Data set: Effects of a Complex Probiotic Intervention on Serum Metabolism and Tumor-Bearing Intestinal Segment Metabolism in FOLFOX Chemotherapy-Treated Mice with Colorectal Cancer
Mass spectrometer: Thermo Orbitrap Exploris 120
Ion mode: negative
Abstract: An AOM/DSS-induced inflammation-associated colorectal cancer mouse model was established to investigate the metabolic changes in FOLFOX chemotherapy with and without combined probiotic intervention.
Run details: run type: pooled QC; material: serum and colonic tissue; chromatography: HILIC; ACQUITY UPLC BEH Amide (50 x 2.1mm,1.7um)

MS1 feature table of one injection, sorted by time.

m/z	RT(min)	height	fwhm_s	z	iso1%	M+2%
89.891	3.33	6.0e5	3	-	-	-
112.670	3.33	5.9e5	3	-	-	-
417.035	3.33	5.8e5	7	-	-	-
85.335	3.33	5.7e5	3	-	-	-
499.038	3.33	5.2e5	5	-	-	-
80.780	3.33	4.8e5	3	-	-	-
1179.718	3.33	4.7e5	4	-	-	-
401.040	3.33	4.3e5	6	-	-	-
335.032	3.33	3.8e5	6	-	-	-
72.999	3.34	1.7e6	7	-	-	-
82.111	3.34	1.5e6	3	-	-	-
91.222	3.34	1.2e6	5	-	-	-
1173.473	3.34	1.0e6	5	-	-	-
1191.015	3.34	9.5e5	5	-	-	-
77.555	3.34	4.8e5	5	-	-	-
86.667	3.34	4.6e5	4	-	-	-
104.890	3.34	3.6e5	3	-	-	-
137.759	3.34	3.4e5	5	-	-	-
1131.970	3.35	1.7e6	5	2	70	-
1143.951	3.35	1.4e6	3	-	-	-
1009.469	3.35	1.4e6	3	2	137	-
533.990	3.35	1.4e6	7	-	-	-
968.466	3.35	1.3e6	3	-	-	-
673.025	3.35	1.2e6	7	-	-	-
575.492	3.35	1.2e6	7	-	-	-
1173.974	3.35	7.1e5	5	-	-	-
1184.953	3.35	6.3e5	3	-	-	-
986.509	3.35	6.2e5	4	-	-	-
155.032	3.35	3.6e5	8	-	-	-
635.988	3.37	1.9e6	4	-	-	-
594.987	3.37	1.8e6	4	-	-	-
845.462	3.37	1.7e6	3	2	62	-
1020.946	3.37	1.6e6	5	-	-	-
729.972	3.37	1.5e6	4	-	-	-
979.945	3.37	1.4e6	5	-	-	-
1061.948	3.37	1.4e6	5	-	-	-
628.475	3.37	1.3e6	5	2	44	-
1050.469	3.37	1.3e6	3	2	67	-
886.463	3.37	1.3e6	3	2	60	-
1114.930	3.37	1.2e6	3	-	-	-
1091.471	3.37	1.2e6	5	2	74	-
1102.949	3.37	1.1e6	5	2	70	-
927.465	3.37	1.1e6	6	2	144	-
942.994	3.37	1.1e6	7	-	-	-
804.461	3.37	1.0e6	5	-	-	-
1032.927	3.37	1.0e6	3	1	33	-
676.990	3.37	1.0e6	5	-	-	-
1073.928	3.37	9.2e5	3	-	-	-
980.447	3.37	7.1e5	2	-	-	-
1021.449	3.37	6.8e5	3	-	-	-
1048.961	3.37	6.2e5	3	-	-	-
717.993	3.37	4.5e5	6	-	-	-
864.957	3.37	4.4e5	3	-	-	-
857.444	3.37	4.1e5	3	-	-	-
553.011	3.37	3.0e5	7	-	-	-
647.969	3.38	1.8e6	3	-	-	-
938.943	3.38	1.7e6	3	-	-	-
856.941	3.38	1.5e6	3	-	-	-
744.061	3.38	1.5e6	2	-	-	-
815.940	3.38	1.5e6	4	-	-	-
897.942	3.38	1.5e6	3	1	36	-
950.925	3.38	1.2e6	3	1	44	-
884.952	3.38	1.2e6	4	-	-	-
606.968	3.38	1.2e6	4	-	-	-
782.954	3.38	1.1e6	2	-	-	-
966.955	3.38	1.1e6	5	-	-	-
770.974	3.38	9.7e5	3	-	-	-
741.952	3.38	9.0e5	3	-	-	-
763.460	3.38	8.8e5	7	2	85	-
774.938	3.38	8.4e5	4	2	58	-
823.954	3.38	8.4e5	2	-	-	-
991.925	3.38	8.4e5	3	-	-	-
389.999	3.38	6.9e5	7	-	-	-
939.447	3.38	6.8e5	3	-	-	-
553.985	3.38	6.3e5	3	-	-	-
472.002	3.38	5.5e5	7	-	-	-
811.975	3.38	5.4e5	3	-	-	-
681.457	3.38	5.1e5	5	-	-	-
648.471	3.38	4.5e5	3	-	-	-
742.455	3.38	3.9e5	3	-	-	-
1044.910	3.38	3.7e5	3	-	-	-
307.996	3.38	2.3e5	3	-	-	-
252.045	3.39	1.5e6	2	-	-	-
639.953	3.39	1.1e6	5	-	-	-
545.970	3.39	8.5e5	5	-	-	-
733.937	3.39	7.8e5	4	-	-	-
604.017	3.39	7.4e5	3	-	-	-
868.921	3.39	7.1e5	4	-	-	-
565.967	3.39	6.5e5	5	-	-	-
802.950	3.39	6.2e5	5	-	-	-
700.952	3.39	6.1e5	3	-	-	-
909.923	3.39	6.0e5	3	-	-	-
827.920	3.39	5.7e5	3	-	-	-
689.472	3.39	5.7e5	3	-	-	-
522.015	3.39	4.7e5	3	-	-	-
659.949	3.39	4.2e5	5	-	-	-
822.977	3.39	4.0e5	3	-	-	-
1138.893	3.39	3.2e5	3	-	-	-
607.470	3.39	3.1e5	3	-	-	-
1003.907	3.39	2.8e5	3	-	-	-
381.007	3.39	2.7e5	3	-	-	-
921.903	3.39	2.5e5	3	-	-	-
329.986	3.39	2.1e5	6	-	-	-
622.078	3.40	1.4e6	2	-	-	-
598.952	3.40	1.1e6	6	1	13	-
215.039	3.40	9.6e5	2	-	-	-
704.080	3.40	7.9e5	2	-	-	-
119.016	3.40	6.3e5	2	-	-	-
786.919	3.40	5.0e5	5	-	-	-
179.055	3.40	4.1e5	5	-	-	-
692.935	3.40	4.1e5	5	-	-	-
141.032	3.40	3.7e5	3	-	-	-
794.934	3.40	2.8e5	3	-	-	-
112.051	3.40	2.7e5	3	-	-	-
832.026	3.40	2.6e5	3	-	-	-
253.216	3.40	2.5e5	27	-	-	-
113.024	3.40	2.2e5	3	-	-	-
646.039	3.41	1.6e6	3	-	-	-
398.052	3.41	1.4e6	3	-	-	-
450.978	3.41	1.3e6	7	1	12	-
480.055	3.41	1.3e6	3	-	-	-
728.042	3.41	1.3e6	3	-	-	-
234.046	3.41	1.3e6	3	-	-	-
562.057	3.41	9.9e5	3	-	-	-
152.043	3.41	9.4e5	3	-	-	-
564.036	3.41	8.7e5	3	-	-	-
263.096	3.41	4.9e5	3	-	-	-
668.021	3.41	4.7e5	2	-	-	-
618.949	3.41	4.7e5	3	-	-	-
716.480	3.41	3.0e5	3	-	-	-
116.071	3.41	2.7e5	11	-	-	-
586.019	3.41	2.5e5	2	-	-	-
504.016	3.41	1.3e5	2	-	-	-
172.957	3.42	1.6e6	3	-	-	-
196.993	3.42	4.5e5	3	-	-	-
651.934	3.42	2.7e5	6	-	-	-
182.031	3.42	2.5e5	3	-	-	-
94.980	3.42	2.5e5	3	-	-	-
712.931	3.42	2.3e5	5	-	-	-
671.931	3.42	2.1e5	5	-	-	-
299.005	3.42	2.1e5	5	-	-	-
892.882	3.42	2.0e5	3	-	-	-
87.008	3.42	2.0e5	3	-	-	-
724.913	3.42	1.5e5	5	-	-	-
798.900	3.42	1.4e5	3	-	-	-
195.050	3.42	1.4e5	3	-	-	-
826.912	3.42	1.3e5	5	-	-	-
368.975	3.43	9.3e5	7	-	-	-
516.950	3.43	4.9e5	7	-	-	-
101.024	3.43	4.7e5	15	-	-	-
704.916	3.43	4.2e5	5	-	-	-
638.944	3.43	2.9e5	7	-	-	-
557.951	3.43	2.8e5	5	-	-	-
101.980	3.43	2.4e5	5	-	-	-
610.933	3.43	2.3e5	3	-	-	-
577.946	3.43	2.2e5	4	-	-	-
191.019	3.43	2.0e5	3	-	-	-
683.911	3.43	1.9e5	4	-	-	-
810.881	3.43	1.8e5	5	-	-	-
757.898	3.43	1.6e5	5	-	-	-
851.881	3.43	1.6e5	3	-	-	-
769.878	3.43	1.1e5	6	-	-	-
622.914	3.44	2.6e5	6	1	17	-
112.985	3.44	1.9e5	4	-	-	-
663.915	3.44	1.9e5	5	-	-	-
630.929	3.44	1.8e5	5	-	-	-
556.942	3.44	1.6e5	6	-	-	-
589.928	3.44	1.5e5	5	-	-	-
716.896	3.44	1.5e5	4	-	-	-
728.877	3.44	1.4e5	5	-	-	-
569.932	3.44	1.3e5	6	-	-	-
675.895	3.44	1.1e5	7	-	-	-
744.910	3.44	1.1e5	4	-	-	-
662.906	3.44	1.1e5	5	-	-	-
619.450	3.44	7.3e4	5	-	-	-
114.056	3.44	7.3e4	12	-	-	-
611.434	3.44	6.5e4	4	-	-	-
558.453	3.44	6.1e4	4	-	-	-
220.118	3.45	9.9e5	3	-	-	-
286.972	3.45	5.9e5	6	-	-	-
146.082	3.45	3.7e5	3	-	-	-
204.970	3.45	3.6e5	7	-	-	-
434.947	3.45	3.5e5	5	-	-	-
352.944	3.45	2.9e5	5	-	-	-
201.025	3.45	2.1e5	14	-	-	-
270.941	3.45	1.5e5	6	-	-	-
302.121	3.45	1.4e5	3	-	-	-
540.911	3.45	1.4e5	4	-	-	-
183.027	3.45	1.3e5	3	-	-	-
392.937	3.45	1.2e5	6	-	-	-
474.939	3.45	1.2e5	5	-	-	-
528.930	3.45	1.1e5	5	-	-	-
634.894	3.45	9.3e4	4	-	-	-
157.970	3.45	8.8e4	9	-	-	-
687.876	3.45	8.7e4	5	-	-	-
601.908	3.45	8.3e4	6	-	-	-
548.927	3.45	7.4e4	5	-	-	-
707.872	3.45	6.8e4	5	-	-	-
458.908	3.45	6.7e4	4	-	-	-
740.859	3.45	6.7e4	4	-	-	-
